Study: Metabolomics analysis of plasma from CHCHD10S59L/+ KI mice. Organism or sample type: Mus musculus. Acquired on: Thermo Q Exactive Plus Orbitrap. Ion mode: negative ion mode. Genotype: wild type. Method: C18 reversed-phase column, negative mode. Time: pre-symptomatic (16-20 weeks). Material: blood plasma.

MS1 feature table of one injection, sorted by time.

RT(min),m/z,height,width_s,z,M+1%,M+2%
9.59,108.020,2.1e5,5,-,-,-
9.60,92.025,3.8e5,4,-,-,-
9.60,184.915,2.2e5,43,-,-,-
9.60,300.981,1.9e5,5,-,-,-
9.61,244.029,6.4e5,8,-,-,-
9.61,254.067,6.6e5,3,-,-,-
9.61,403.234,4.3e5,6,1,22,-
9.61,336.143,2.8e5,3,-,-,-
9.62,245.140,4.8e5,7,1,17,-
9.62,473.146,1.9e5,3,-,-,-
9.62,207.066,4.1e5,3,-,-,-
9.63,464.244,8.5e5,3,1,27,-
9.63,143.107,7.5e5,3,1,11,-
9.63,304.915,2.2e5,38,-,-,-
9.63,373.235,6.7e5,3,1,21,-
9.63,310.932,4.7e5,39,-,-,-
9.63,255.085,3.9e5,3,-,-,-
9.63,316.948,3.6e5,35,-,-,-
9.64,242.944,1.1e6,45,-,-,-
9.64,193.050,2.4e5,3,-,-,-
9.64,248.961,6.6e5,44,-,-,-
9.65,378.919,2.9e5,34,-,-,-
9.65,317.115,3.3e5,3,1,23,-
9.65,445.218,3.0e5,3,1,32,-
9.66,99.925,1.3e6,8,-,-,-
9.66,225.113,3.5e5,9,-,-,-
9.66,118.926,3.0e5,4,-,-,-
9.66,311.162,2.9e5,4,-,-,-
9.68,228.124,1.4e6,6,-,-,-
9.68,304.026,2.0e5,5,-,-,-
9.68,557.218,2.0e5,3,-,-,-
9.69,253.106,3.0e5,4,-,-,-
9.69,293.041,2.3e5,5,-,-,-
9.69,100.932,2.1e5,5,-,-,-
9.69,457.165,6.4e5,4,1,26,-
9.69,285.092,2.2e5,5,-,-,-
9.70,361.190,4.6e5,2,1,21,35
9.70,348.998,3.6e5,5,-,-,-
9.70,329.161,3.4e5,4,-,-,-
9.70,324.055,2.9e5,5,-,-,-
9.70,385.187,2.8e5,4,-,-,-
9.70,201.113,2.7e5,5,-,-,-
9.70,313.177,2.6e5,2,-,-,-
9.70,503.120,2.6e5,3,-,-,-
9.70,375.203,2.0e5,3,-,-,-
9.70,435.131,1.1e6,3,1,23,-
9.70,169.086,5.2e5,4,-,-,-
9.70,287.023,4.7e5,4,-,-,-
9.70,292.117,2.1e5,4,-,-,-
9.70,229.108,2.0e5,4,-,-,-
9.70,223.074,2.0e5,4,-,-,-
9.70,667.201,1.8e5,2,-,-,-
9.70,645.219,2.1e5,3,-,-,-
9.71,99.924,1.1e6,2,-,-,-
9.71,225.053,1.0e6,4,1,14,-
9.71,332.021,9.8e5,5,1,17,-
9.71,428.114,9.4e5,3,1,28,-
9.71,309.005,8.1e5,5,1,19,-
9.71,454.239,5.3e5,3,1,16,-
9.71,267.039,5.3e5,6,-,-,-
9.71,442.152,3.8e5,3,-,-,-
9.71,343.188,3.5e5,8,-,-,-
9.71,213.113,3.3e5,5,-,-,-
9.71,400.008,2.4e5,5,-,-,-
9.71,175.097,2.3e5,18,-,-,-
9.71,651.236,2.3e5,4,-,-,-
9.71,153.091,2.2e5,5,-,-,-
9.71,496.102,2.1e5,4,-,-,-
9.71,328.026,1.9e5,4,-,-,-
9.71,339.038,1.1e6,6,-,-,-
9.71,318.041,5.9e5,5,-,-,-
9.71,160.040,5.7e5,3,-,-,-
9.71,118.926,3.8e5,7,-,-,-
9.71,255.073,3.1e5,5,-,-,-
9.71,211.083,3.0e5,4,-,-,-
9.71,245.056,3.0e5,4,-,-,-
9.71,289.023,2.8e5,5,-,-,-
9.71,123.080,2.5e5,5,-,-,-
9.71,417.214,2.2e5,14,-,-,-
9.71,141.091,2.1e5,6,-,-,-
9.72,272.054,2.5e5,6,-,-,-
9.72,271.130,3.3e5,9,-,-,-
9.72,455.191,2.4e5,3,-,-,-
9.72,269.140,2.3e5,7,-,-,-
9.73,407.025,4.2e5,6,-,-,-
9.73,114.933,6.4e5,43,-,-,-
9.73,413.042,3.0e5,5,-,-,-
9.73,361.151,2.8e5,3,1,34,-
9.73,215.129,2.2e5,3,-,-,-
9.73,187.163,1.9e5,3,-,-,-
9.73,210.113,1.9e5,12,-,-,-
9.74,261.008,1.3e6,5,-,-,-
9.74,345.055,1.0e6,7,-,-,-
9.75,99.925,1.2e6,2,-,-,-
9.75,179.034,2.8e5,5,-,-,-
9.75,258.135,2.5e5,4,-,-,-
9.75,227.092,2.4e5,5,-,-,-
9.76,68.994,1.1e6,26,-,-,-
9.78,213.074,2.7e5,8,-,-,-
9.78,299.162,2.5e5,10,-,-,-
9.78,183.102,3.9e5,3,1,9,-
9.79,272.898,3.7e5,5,-,-,-
9.79,270.901,3.4e5,5,-,-,-
9.80,255.124,9.4e5,13,1,15,-
9.80,165.978,3.0e5,15,-,-,-
9.80,226.145,2.2e5,3,-,-,-
9.80,307.078,3.7e5,4,-,-,-
9.80,339.104,2.7e5,4,-,-,-
9.81,189.113,3.1e5,3,-,-,-
9.81,203.129,7.7e5,4,-,-,-
9.81,271.117,7.1e5,4,1,11,-
9.81,162.055,6.4e5,3,-,-,-
9.82,225.113,7.4e5,5,-,-,-
9.82,259.119,6.3e5,4,1,14,-
9.82,118.926,3.4e5,4,-,-,-
9.82,301.061,3.0e5,4,-,-,-
9.82,383.219,1.4e6,3,1,23,-
9.82,469.165,6.3e5,3,1,29,-
9.82,295.167,4.7e5,3,1,19,-
9.82,445.218,2.7e5,5,1,21,-
9.83,373.190,2.4e5,3,1,27,-
9.83,280.117,2.0e5,3,-,-,-
9.85,152.034,2.9e5,3,-,-,-
9.86,336.144,8.8e5,3,1,15,-
9.86,211.097,8.2e5,4,1,13,-
9.86,460.213,5.3e5,3,1,27,-
9.86,331.180,4.3e5,3,1,17,33
9.86,433.115,3.5e5,4,1,18,-
9.86,295.203,1.9e5,4,-,-,-
9.87,265.106,7.0e5,4,1,14,-
9.87,194.045,5.5e5,3,1,8,-
9.87,427.155,3.5e5,3,1,30,-
9.87,404.131,1.9e5,3,1,20,-
9.88,381.108,4.2e5,3,1,21,-
9.88,185.027,6.5e5,6,-,-,-
9.88,426.204,4.4e5,3,1,23,-
9.89,118.926,3.0e5,1,-,-,-
9.89,173.118,5.6e5,5,-,-,-
9.89,253.051,1.9e5,3,-,-,-
9.90,242.140,3.3e5,43,-,-,-
9.90,473.197,9.0e5,4,1,32,-
9.90,419.277,3.5e5,4,1,22,-
9.90,455.239,2.1e5,4,1,21,-
9.91,178.050,8.3e5,3,-,-,-
9.91,377.222,7.4e5,4,1,18,31
9.91,227.129,7.1e5,3,1,16,-
9.91,404.240,1.9e5,5,-,-,-
9.92,134.060,1.1e6,3,-,-,-
9.92,200.129,2.0e5,4,-,-,-
9.92,246.039,1.8e5,3,-,-,-
9.92,308.112,6.8e5,5,1,18,-
9.93,209.118,2.1e5,4,-,-,-
9.93,297.135,3.9e5,4,1,13,-
9.93,118.926,3.3e5,5,-,-,-
9.94,445.185,2.1e5,4,-,-,-
9.94,296.148,1.8e5,3,-,-,-
9.95,215.092,5.0e5,7,1,14,-
9.95,299.198,6.4e5,4,1,18,-
9.96,433.115,4.3e5,3,1,28,-
9.96,331.131,5.4e5,4,1,18,-
9.96,155.071,2.6e5,4,-,-,-
9.96,255.114,1.4e6,3,1,16,-
9.96,253.070,6.0e5,3,1,15,-
9.96,245.103,4.4e5,4,1,12,-
9.96,165.055,4.1e5,3,-,-,-
9.96,280.117,3.9e5,3,1,17,-
9.97,385.235,7.3e5,20,-,-,-
9.97,341.209,7.1e5,3,1,19,-
9.97,153.055,3.9e5,3,-,-,-
9.97,168.139,2.3e5,3,-,-,-
9.97,357.240,1.2e6,4,1,17,-
9.97,317.151,2.3e5,3,1,19,-
9.98,257.140,3.8e5,7,1,18,-
9.99,272.151,1.3e6,8,1,15,-
9.99,375.167,6.5e5,6,1,20,7
10.00,167.107,1.9e5,5,-,-,-
10.01,395.256,1.1e6,4,1,21,-
10.02,333.183,3.7e5,3,1,24,-
10.02,193.087,3.2e5,6,-,-,-
10.02,149.096,2.0e5,6,-,-,-
10.02,225.113,9.6e5,4,1,12,-
10.02,118.926,3.2e5,2,-,-,-
10.03,360.240,3.2e5,4,1,22,-
10.04,321.183,1.8e5,3,-,-,-
10.04,387.251,3.0e5,4,-,-,-
10.05,231.124,3.7e5,7,-,-,-
10.06,118.926,3.3e5,4,-,-,-
10.06,183.102,2.1e5,5,-,-,-
10.06,412.091,1.9e5,4,-,-,-
10.06,236.127,4.2e5,3,-,-,-
10.06,314.071,3.2e5,3,-,-,-
10.06,344.103,2.9e5,4,-,-,-
10.06,417.261,2.6e5,14,1,27,-
10.06,475.183,2.5e5,3,1,23,-
10.06,197.118,2.5e5,4,-,-,-
10.06,246.039,2.3e5,4,-,-,-
10.06,298.098,1.9e5,3,-,-,-
10.07,350.120,8.5e5,3,1,17,-
10.07,199.097,4.7e5,4,1,11,-
10.07,272.104,3.3e5,3,-,-,-
10.07,419.277,3.0e5,5,1,28,-
10.07,418.108,2.6e5,3,1,18,-
10.07,178.050,1.1e6,3,-,-,-
10.07,134.060,1.0e6,3,1,9,-
10.07,161.045,1.0e6,654,-,-,-
10.08,169.086,2.3e5,4,-,-,-
10.08,193.035,1.2e6,4,1,7,-
10.08,68.994,1.0e6,10,-,-,-
10.09,227.090,5.9e5,3,1,11,-
10.09,275.151,4.7e5,5,-,-,-
10.10,312.182,2.6e5,3,-,-,-
10.11,245.103,4.6e5,4,1,13,-
10.11,173.118,2.1e5,4,-,-,-
10.11,321.149,1.8e5,4,-,-,-
10.12,285.135,6.8e5,4,1,18,-
10.12,345.195,2.3e5,3,-,-,-
10.12,708.793,2.4e5,3,2,74,-
10.13,441.170,2.3e5,3,1,26,-
10.13,118.926,3.2e5,3,-,-,-
10.14,229.108,4.4e5,3,-,-,-
10.14,259.119,3.5e5,4,1,15,-
10.14,270.172,3.1e5,4,1,19,-
10.14,257.140,5.5e5,4,1,17,-
10.15,251.129,2.1e5,4,-,-,-
10.16,282.172,4.3e5,3,-,-,-
10.16,403.140,1.9e5,3,1,22,-
10.16,244.156,2.5e5,4,-,-,-
10.17,118.926,3.1e5,2,-,-,-
10.17,360.240,1.2e6,4,1,20,-
10.18,211.097,3.9e5,6,1,14,-
10.18,313.120,3.6e5,3,1,18,-
10.18,185.081,2.0e5,6,-,-,-
10.18,255.124,3.7e5,4,1,19,-
10.19,401.219,6.0e5,24,-,-,-
10.19,146.960,5.8e5,40,-,-,-
10.19,221.058,2.1e5,4,-,-,-
10.20,321.183,2.4e5,3,1,20,-
10.20,241.108,8.6e5,4,1,16,-
10.21,311.151,1.9e5,5,-,-,-
10.21,118.926,3.3e5,2,-,-,-
10.21,325.214,2.5e5,9,1,25,-
10.22,349.177,1.9e5,3,-,-,-
10.23,291.122,5.6e5,4,-,-,-
10.23,399.203,4.5e5,26,-,-,-
10.23,345.229,2.0e5,7,-,-,-
10.23,118.926,3.6e5,1,-,-,-
10.23,239.090,3.2e5,3,-,-,-
10.24,171.102,1.2e6,4,1,12,-
10.24,245.140,5.7e5,4,-,-,-
10.24,414.097,1.0e6,3,1,20,32
10.24,444.218,7.5e5,3,1,24,-
10.24,259.155,2.7e5,4,-,-,-
10.25,118.926,3.6e5,1,-,-,-
10.25,341.197,1.8e5,4,-,-,-
10.26,227.129,5.7e5,4,-,-,-
10.26,114.933,6.4e5,5,-,-,-
10.26,285.135,5.7e5,4,-,-,-
10.26,288.161,2.7e5,2,1,19,-
10.27,100.932,2.9e5,4,-,-,-
10.27,295.117,3.1e5,4,-,-,-
10.27,100.925,2.1e5,34,-,-,-
10.28,273.135,1.2e6,4,1,18,-
10.28,68.994,8.9e5,3,-,-,-
10.28,128.949,4.4e5,5,-,-,-
10.28,126.904,2.0e5,18,-,-,-
10.28,372.214,5.2e5,8,1,22,-
10.28,313.178,4.0e5,8,-,-,-
10.28,61.987,3.3e5,4,-,-,-
10.29,536.372,4.3e5,2,1,31,-
10.29,310.098,3.4e5,4,-,-,-
10.29,366.063,1.8e5,3,-,-,-
10.29,326.071,8.0e5,3,-,-,-
10.29,313.120,7.6e5,4,1,25,-
10.29,475.280,7.5e5,2,1,32,-
10.29,284.104,6.5e5,3,1,16,30
10.29,356.103,6.2e5,4,-,-,-
10.29,423.213,4.0e5,8,-,-,-
10.29,424.091,3.4e5,4,-,-,-
10.29,132.942,2.6e5,5,-,-,-
10.29,425.217,2.5e5,3,-,-,-
10.29,371.068,2.3e5,3,-,-,-
10.29,262.122,2.1e5,3,-,-,-
10.29,453.298,2.1e5,3,-,-,-
10.29,378.085,2.0e5,3,-,-,-
10.29,257.159,1.9e5,32,-,-,-
10.30,285.066,5.3e5,4,1,16,-
10.30,430.108,5.3e5,4,1,21,-
10.30,118.926,3.3e5,5,-,-,-
10.30,291.083,1.3e6,4,1,16,-
10.30,183.102,7.0e5,3,1,12,-
10.30,248.127,6.3e5,3,1,16,-
10.30,450.248,4.2e5,3,1,38,-
10.30,353.054,3.5e5,3,-,-,-
10.30,61.987,3.2e5,16,-,-,-
10.30,543.267,2.1e5,2,-,-,-
10.30,258.171,1.8e5,5,-,-,-
10.31,256.156,1.1e6,47,-,-,-
10.31,359.071,4.7e5,5,1,20,-
10.31,139.112,4.3e5,4,1,14,-
10.31,472.230,4.0e5,3,1,24,-
10.31,231.124,1.1e6,8,-,-,-
10.31,237.081,2.1e5,10,-,-,-
10.32,321.182,3.0e5,4,1,24,-
10.32,119.034,3.4e5,58,-,-,-
10.32,329.161,2.0e5,8,-,-,-
10.33,439.244,3.6e5,3,1,29,-
10.34,241.106,3.8e5,3,1,14,-
10.35,415.198,3.3e5,13,-,-,-
10.36,291.122,5.8e5,4,1,15,-
10.36,253.145,3.0e5,4,-,-,-
10.36,389.182,2.1e5,8,1,34,-
10.36,333.008,7.3e5,6,-,-,-
10.36,425.267,2.7e5,3,-,-,-
10.37,257.140,4.3e5,5,1,20,-
10.37,166.087,3.4e5,3,-,-,-
10.37,271.156,3.3e5,7,-,-,-
10.37,325.156,2.2e5,3,-,-,-
10.37,497.076,2.4e5,4,-,-,-
10.38,429.087,1.0e6,4,1,17,-
10.38,721.353,1.0e6,2,1,34,8
10.38,423.071,6.7e5,3,1,15,-
10.38,473.239,4.6e5,2,1,18,-
10.38,226.122,1.9e5,3,-,-,-
10.38,367.224,1.9e5,3,-,-,-
10.39,491.058,4.5e5,4,-,-,-
10.39,357.240,3.1e5,4,1,25,-
10.39,157.086,2.9e5,4,-,-,-
10.39,343.213,3.4e5,7,-,-,-
10.39,351.071,2.4e5,4,-,-,-
10.40,185.118,1.0e6,4,1,11,-
10.40,496.100,4.4e5,3,1,27,33
10.40,373.056,1.9e5,3,-,-,-
10.40,519.239,2.1e5,4,-,-,-
10.41,433.293,6.2e5,4,1,23,-
10.41,401.266,4.2e5,4,1,31,-
10.41,487.213,2.5e5,4,1,39,-
10.42,453.212,3.5e5,9,1,22,-
10.42,273.135,7.4e5,3,1,14,-
10.42,207.012,4.7e5,12,-,-,-
10.42,118.926,3.3e5,5,-,-,-
10.43,386.228,4.4e5,9,1,15,-
10.43,242.176,3.9e5,3,-,-,-
10.43,363.019,3.9e5,6,-,-,-
10.43,141.091,3.7e5,3,1,14,-
10.44,300.995,2.2e5,4,-,-,-
10.44,460.229,1.8e5,5,-,-,-
10.44,482.085,3.3e5,4,1,21,-
10.45,259.119,4.2e5,4,1,13,-
10.45,245.140,9.2e5,4,1,14,-
10.45,255.122,5.7e5,3,1,11,-
10.45,323.109,2.2e5,4,-,-,-
10.46,200.129,5.1e5,3,1,15,-
10.46,357.193,1.9e5,4,-,-,-
10.47,296.187,2.9e5,6,-,-,-
10.48,239.048,6.1e5,3,1,17,33
10.48,299.150,4.3e5,4,1,15,-
10.49,365.197,7.1e5,10,-,-,-
10.49,399.251,6.4e5,4,1,19,-
10.49,609.317,2.0e5,4,1,28,-
10.49,118.926,3.3e5,6,-,-,-
10.49,211.097,2.4e5,4,-,-,-
10.49,285.219,2.3e5,4,-,-,-
10.50,313.120,5.0e5,3,1,18,-
10.50,407.218,4.4e5,3,1,23,-
10.50,253.099,2.5e5,2,1,25,-
10.50,207.102,2.0e5,7,-,-,-
10.52,289.166,2.8e5,3,-,-,-
10.52,381.192,4.8e5,9,-,-,-
10.53,261.171,7.7e5,3,1,15,-
10.53,239.129,2.1e5,4,-,-,-
10.53,197.118,6.5e5,5,-,-,-
10.53,428.112,2.6e5,4,1,33,-
10.53,301.039,2.1e5,4,-,-,-
10.53,239.090,1.8e5,5,-,-,-
10.54,369.229,2.5e5,5,-,-,-
10.55,266.989,2.1e5,3,-,-,-
10.55,364.136,2.3e5,4,-,-,-
10.55,325.166,2.2e5,3,-,-,-
10.55,239.078,1.9e5,14,-,-,-
10.56,296.148,9.5e5,4,1,19,-
10.56,179.107,9.1e5,3,1,9,-
10.56,421.187,2.6e5,4,-,-,-
10.56,257.140,5.0e5,5,1,16,-
10.56,223.098,3.4e5,3,1,16,-
10.56,245.080,3.2e5,3,-,-,-
10.57,159.102,5.0e5,10,-,-,-
10.57,301.123,2.7e5,5,-,-,-
10.58,213.113,6.4e5,4,1,14,-
10.58,113.925,1.3e6,56,-,-,-
10.58,113.988,3.5e5,53,-,-,-
10.58,271.156,2.9e5,4,-,-,-
10.59,146.960,5.6e5,24,-,-,-
10.59,97.930,2.0e5,5,-,-,-
10.59,132.922,9.3e5,39,-,-,-
10.59,128.949,6.7e5,6,-,-,-
10.59,190.928,4.1e5,115,-,-,-
10.59,333.008,3.7e5,6,-,-,-
10.59,132.867,3.2e5,7,-,-,-
10.59,345.229,2.6e5,12,-,-,-
10.59,589.390,1.0e6,4,1,39,-
